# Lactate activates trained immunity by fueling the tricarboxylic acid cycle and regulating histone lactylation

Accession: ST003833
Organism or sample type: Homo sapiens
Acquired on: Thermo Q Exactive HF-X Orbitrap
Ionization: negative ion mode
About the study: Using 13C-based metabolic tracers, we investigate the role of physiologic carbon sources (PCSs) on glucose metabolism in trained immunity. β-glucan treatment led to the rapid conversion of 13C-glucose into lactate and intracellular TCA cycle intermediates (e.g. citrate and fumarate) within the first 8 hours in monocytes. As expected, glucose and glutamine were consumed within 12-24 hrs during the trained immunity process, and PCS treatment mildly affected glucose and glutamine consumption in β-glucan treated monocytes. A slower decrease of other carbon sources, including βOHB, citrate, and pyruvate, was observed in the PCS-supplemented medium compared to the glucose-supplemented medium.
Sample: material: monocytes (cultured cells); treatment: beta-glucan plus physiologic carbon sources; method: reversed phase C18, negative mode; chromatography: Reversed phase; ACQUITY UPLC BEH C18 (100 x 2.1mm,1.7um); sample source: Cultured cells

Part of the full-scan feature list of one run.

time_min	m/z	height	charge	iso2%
9.60	223.0282	2.6e4	-	-
9.60	165.0409	2.2e4	-	-
9.60	383.2910	1.4e4	-	-
9.61	621.3058	8.8e4	1	-
9.61	395.2440	2.1e4	-	-
9.61	325.2747	1.6e4	-	-
9.62	583.4761	1.1e5	1	-
9.62	319.1889	9.0e4	1	-
9.62	377.2870	8.9e4	1	-
9.62	345.2105	4.9e4	-	-
9.62	571.2888	4.7e4	1	-
9.62	634.3155	3.5e4	1	-
9.62	481.2353	3.4e4	1	-
9.62	681.5102	2.8e4	1	42
9.62	380.1292	2.7e4	-	-
9.62	387.1763	2.5e4	-	-
9.62	566.2890	2.4e4	-	-
9.62	483.2809	2.1e4	-	-
9.62	597.4918	1.7e4	-	-
9.62	313.2747	1.6e4	-	-
9.62	477.1971	1.4e4	-	-
9.62	351.1270	1.3e4	-	-
9.62	664.5094	1.2e4	-	-
9.62	391.3034	1.1e4	-	-
9.62	242.9433	1.1e4	-	-
9.62	186.9295	9.9e3	-	-
9.63	379.2774	2.1e5	-	-
9.63	94.3203	1.2e5	-	-
9.63	232.0436	8.5e4	1	-
9.63	377.2865	7.5e4	1	-
9.63	248.9603	7.2e4	-	-
9.63	180.9731	7.0e4	-	-
9.63	102.9568	5.7e4	-	-
9.63	316.9478	3.8e4	-	-
9.63	220.9654	3.4e4	-	-
9.63	288.9527	3.1e4	-	-
9.63	94.5705	3.0e4	-	-
9.63	361.1634	2.7e4	-	-
9.63	104.9539	2.0e4	-	-
9.63	129.9759	1.9e4	-	-
